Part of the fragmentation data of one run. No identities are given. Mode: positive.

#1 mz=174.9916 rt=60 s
Abundant: [174.9906]
Less abundant: [138.9658 156.9778 158.9747 173.0127]
Low abundance: [100.9637 113.0143 148.9709 157.9740 160.0013]

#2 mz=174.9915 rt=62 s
Abundant: [174.9908]
Less abundant: [138.9614 156.9796 158.9710]
Low abundance: [113.0167 126.9900 128.0255 149.9658 153.0311 161.9986]

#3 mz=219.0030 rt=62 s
Abundant: [163.0073 165.0030 191.0045 219.0017]
Less abundant: [135.0103 153.0195 154.0223 154.9816 192.0042 200.9900]

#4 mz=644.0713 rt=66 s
Abundant: [644.0700]
Less abundant: [174.9552 191.0975 242.9465 268.9824 272.9683 288.9388 318.9700]
Low abundance: [237.0860 437.0052]

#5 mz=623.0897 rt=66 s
Abundant: [478.0278 540.0562 623.0865]
Less abundant: [394.0096 414.0146 416.0174 456.0258 476.0365 541.0608 558.0634]

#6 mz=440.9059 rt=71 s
Abundant: [122.9345]
Less abundant: [190.9258 191.0936 223.0435 236.9281 237.0886 237.9314 238.9257]
Low abundance: [222.9698 304.9232]

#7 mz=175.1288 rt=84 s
Abundant: [98.0724 115.0959 116.0772 124.9868 137.9825 137.9942 138.9630 156.9778 173.0175]
Less abundant: [139.9657]

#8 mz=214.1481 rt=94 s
Abundant: [127.0992 155.0941]
Less abundant: [98.0695 110.0848 129.1131 160.1234 197.1221 214.1495]
Low abundance: [108.0657 110.1163]

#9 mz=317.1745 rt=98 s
Abundant: [189.1024]
Less abundant: [116.0814 118.0981 127.0606 129.1150 130.0585 166.0618 171.0881 190.1118 213.1039]

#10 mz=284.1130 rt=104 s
Abundant: [148.0994 176.0965 177.0809 181.1128 205.0786 209.1111 227.1224]
Less abundant: [139.0629 149.0839 192.0912]

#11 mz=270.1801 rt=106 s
Abundant: [165.1143 183.1275 210.1412 211.1257]
Less abundant: [110.0814 141.0799 212.1299 270.1796]
Low abundance: [120.0932 164.1317]

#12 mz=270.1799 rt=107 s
Abundant: [211.1252 270.1801]
Less abundant: [110.0790 111.0876 141.0795 156.0857 165.1161 183.1281 210.1404 212.1253]

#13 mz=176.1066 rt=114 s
Abundant: [112.0848]
Less abundant: [113.0874 114.0631 130.0997]
Low abundance: [107.9487 115.9321 150.0810 158.0793 158.1028]

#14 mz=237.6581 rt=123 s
Abundant: [141.1138]
Less abundant: [130.0966 142.1187 166.0638 168.1233 195.1275 199.1190 204.1536 218.1656 234.1427]

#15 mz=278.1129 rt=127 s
Abundant: [130.0620 216.1416 244.1390 262.1512]
Less abundant: [143.0680 168.0854 195.0952 198.0840 217.1395 226.1338]

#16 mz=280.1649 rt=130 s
Abundant: [216.1437 244.1418]
Less abundant: [112.0517 114.0998 130.0988 196.1149 198.1290 217.1466 262.1506]
Low abundance: [99.0550]

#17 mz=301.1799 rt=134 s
Abundant: [152.0697]
Less abundant: [127.0988 133.0438 135.0421 150.0688 153.0682 155.0954 169.1114 244.1476]
Low abundance: [104.0592]

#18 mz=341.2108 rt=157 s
Abundant: [244.1517]
Less abundant: [100.0703 126.0649 129.1100 130.0579 147.0883 213.1405 227.1172 245.1579 341.2129]

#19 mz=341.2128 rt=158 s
Abundant: [147.0884 244.1485]
Less abundant: [98.0709 136.0904 158.1032 195.0925 204.0991 205.0768 227.1163 245.1576]

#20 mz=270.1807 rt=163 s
Abundant: [211.1261]
Less abundant: [141.0776 165.1160 183.1279 212.1297 270.1798]
Low abundance: [166.1175 210.1412]

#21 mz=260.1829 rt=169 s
Abundant: [130.0592]
Less abundant: [130.1002 141.1201 147.0889 148.1011 190.9678]
Low abundance: [127.0963 131.0654 136.9363 223.1348]

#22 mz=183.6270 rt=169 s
Abundant: [110.0816 156.0911]
Less abundant: [111.0846]
Low abundance: [95.0671 120.9969 128.9532 128.9971 141.1433 158.0854 168.0846]

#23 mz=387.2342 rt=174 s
Abundant: [129.1129 175.1331 387.2313]
Less abundant: [127.0965 140.0804 141.0727 158.1065 159.1079 185.1097 240.1565]

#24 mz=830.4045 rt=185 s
Abundant: [732.4302]
Less abundant: [215.1565 643.3668 733.4330 734.4365]
Low abundance: [462.2660 599.3188 626.3432 714.4177 715.4098]

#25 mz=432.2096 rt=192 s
Abundant: [189.1029]
Less abundant: [145.0694 173.0696 190.1070 337.1930]
Low abundance: [100.0493 141.1135 172.0994 191.1041 350.1706]

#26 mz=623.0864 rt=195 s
Abundant: [478.0316 540.0535 623.0866]
Less abundant: [331.9836 394.0049 414.0139 416.0084 456.0281 476.0359 558.0654]

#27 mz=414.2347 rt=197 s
Abundant: [244.1496]
Less abundant: [141.1111 143.0952 147.0896 155.0902 169.1117 189.1063 211.1343 286.1641 301.1758]

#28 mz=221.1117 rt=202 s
Abundant: [130.0757 132.0571 158.0739]
Less abundant: [98.9952 131.0736 148.0903 157.0881 159.0797]
Low abundance: [185.9478 215.9853]

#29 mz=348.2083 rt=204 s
Abundant: [173.1426]
Less abundant: [129.1174 130.0579 148.0713 174.1445]
Low abundance: [128.1187 241.1366 245.1552 247.1572 282.1523]

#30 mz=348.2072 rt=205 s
Abundant: [173.1432]
Less abundant: [128.1169 129.1149 174.1512 209.1397]
Low abundance: [110.1036 112.1182 175.1465 201.1317 247.1483]

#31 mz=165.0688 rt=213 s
Abundant: [95.0576 119.0584 123.0549]
Less abundant: [95.0825 96.0585 96.1111 104.0605 120.0633 121.0759]
Low abundance: [130.9799]

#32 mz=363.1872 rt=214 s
Abundant: [136.0873 165.0684 182.0973]
Less abundant: [119.0598 123.0541 137.0907 147.0553]
Low abundance: [148.0646 166.0679 183.1032]

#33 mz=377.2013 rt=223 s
Abundant: [130.0606]
Less abundant: [172.0738 189.1028]
Low abundance: [129.0769 131.0618 143.0934 144.0772 147.0878 171.0906 190.1045]

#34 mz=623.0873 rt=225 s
Abundant: [478.0325 540.0539 623.0880]
Less abundant: [394.0074 414.0126 416.0100 456.0287 476.0360 541.0547 558.0662]

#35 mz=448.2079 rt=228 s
Abundant: [148.0762 261.1650]
Less abundant: [102.0639 130.0576 145.0708 173.0684 173.1174 187.0936 262.1774 302.1240]

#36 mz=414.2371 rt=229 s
Abundant: [209.1489 226.1749]
Less abundant: [189.1017 210.1515 227.1783 286.1653]
Low abundance: [129.1067 195.0893 287.1682 343.1848]

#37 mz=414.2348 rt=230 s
Abundant: [209.1507 226.1743]
Less abundant: [189.1029 210.1497 227.1801 286.1642 287.1766]
Low abundance: [125.0807 153.0741 155.0949]

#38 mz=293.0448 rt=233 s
Abundant: [156.9942 175.0058 193.0194 211.0323]
Less abundant: [110.9887 128.9966 147.0076 165.0232]
Low abundance: [188.0713 209.0503]

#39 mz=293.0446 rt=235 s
Abundant: [156.9946 175.0060 193.0197 211.0321]
Less abundant: [110.9828 128.9944 138.9797 165.0216]
Low abundance: [152.0960 231.1219]

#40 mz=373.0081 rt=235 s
Abundant: [175.0086 193.0194]
Less abundant: [138.9879 149.0737 156.9927 169.1145 172.9555 190.9652 211.0320 291.0027]

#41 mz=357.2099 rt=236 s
Abundant: [187.1226]
Less abundant: [127.0937 128.1014 143.0947 155.0935 164.0982 171.0916 209.1085 244.1472 286.1748]

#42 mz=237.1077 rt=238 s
Abundant: [146.0731]
Less abundant: [128.0619 128.9942 129.1069 147.0750 158.1018]
Low abundance: [118.0739 146.9767 153.9663 175.1375]

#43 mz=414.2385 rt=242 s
Abundant: [189.1022 286.1673]
Less abundant: [127.0962 186.0320 190.1045 287.1679]
Low abundance: [115.0577 154.9567 250.0595 256.1218]

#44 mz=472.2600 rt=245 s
Abundant: [472.2593]
Less abundant: [152.0906 187.0862 187.1228 205.0981 215.1362 240.1671 251.1367 268.1672 343.2003]

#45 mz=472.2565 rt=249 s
Abundant: [472.2563]
Less abundant: [187.1260 205.0964 209.1102 240.1661 268.1633 308.1628 343.2015 344.1861]
Low abundance: [187.0884]

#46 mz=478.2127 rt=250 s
Abundant: [187.1247 227.0865]
Less abundant: [142.0961 182.0583 188.1280 199.0883 209.0727 224.0735 228.0868 244.1192]

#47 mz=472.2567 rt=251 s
Abundant: [472.2560]
Less abundant: [187.0887 187.1233 205.0983 209.1107 240.1669 251.1340 268.1645 343.2027 344.1884]

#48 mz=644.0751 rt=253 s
Abundant: [285.9255 347.8839 365.8915]
Less abundant: [249.8941 250.8931 267.9103 268.9167 288.9282 348.8898 445.8708]

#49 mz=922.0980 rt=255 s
Abundant: [430.9041 922.1022]
Low abundance: [136.9500 332.9090 350.9330 431.0399 434.8897 454.9800 532.2950 678.0208]

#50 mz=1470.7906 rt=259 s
Abundant: [196.9777 294.9640 392.9481 490.9394 588.9211 686.9054]
Less abundant: [784.8953 882.8706 882.9082]
Low abundance: [980.8586]

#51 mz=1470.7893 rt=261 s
Abundant: [196.9778 294.9629 392.9513 490.9370 588.9209]
Less abundant: [686.9066 784.8866 882.8712 980.8688]
Low abundance: [492.9317]

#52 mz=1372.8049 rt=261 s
Abundant: [196.9785 294.9638 392.9506 490.9336 588.9232]
Less abundant: [686.9122 784.8796]
Low abundance: [296.9699 784.9222 882.8743]

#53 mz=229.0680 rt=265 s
Abundant: [113.0671 131.0813]
Less abundant: [98.9908 103.0472 104.0546 132.0841]
Low abundance: [95.0551 103.0823 110.0806 114.0886]

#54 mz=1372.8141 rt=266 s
Abundant: [196.9772 294.9649 392.9484 490.9353 588.9208]
Less abundant: [390.1764 686.9078]
Low abundance: [492.9384 590.9267 980.8752]

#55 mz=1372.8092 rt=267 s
Abundant: [196.9791 294.9669 392.9496 490.9353]
Less abundant: [394.9610 588.9263 686.9131 784.8898]
Low abundance: [492.9302 590.9313]

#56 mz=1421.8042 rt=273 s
Abundant: [196.9805 294.9631 392.9489 490.9386]
Less abundant: [588.9177 686.9035 784.8913 882.8776 980.8683 1078.8466]

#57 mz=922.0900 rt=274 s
Abundant: [332.9065 350.9230 430.9043 448.9118]
Less abundant: [185.1117 416.8922 430.8645 432.8936 596.9949 790.0524]

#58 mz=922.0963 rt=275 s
Abundant: [430.8880 922.0937]
Less abundant: [332.9146 337.1745 350.8916 350.9300 350.9552 350.9974 528.8822]
Low abundance: [432.8402]

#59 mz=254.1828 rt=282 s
Abundant: [167.1324 195.1293]
Less abundant: [98.0687 125.0814 166.1480 168.1378 194.1445 196.1313 254.1831]
Low abundance: [176.9714]

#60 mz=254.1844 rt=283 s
Abundant: [167.1323 194.1450 195.1298]
Less abundant: [98.0710 125.0829 168.1375 196.1324 254.1865]
Low abundance: [166.1409 220.1304]

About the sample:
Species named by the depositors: Colostethus panamansis
MS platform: maXis
Sample: setting: dorsal skin; extract: ethyl acetate; medium: R2A broth
Title: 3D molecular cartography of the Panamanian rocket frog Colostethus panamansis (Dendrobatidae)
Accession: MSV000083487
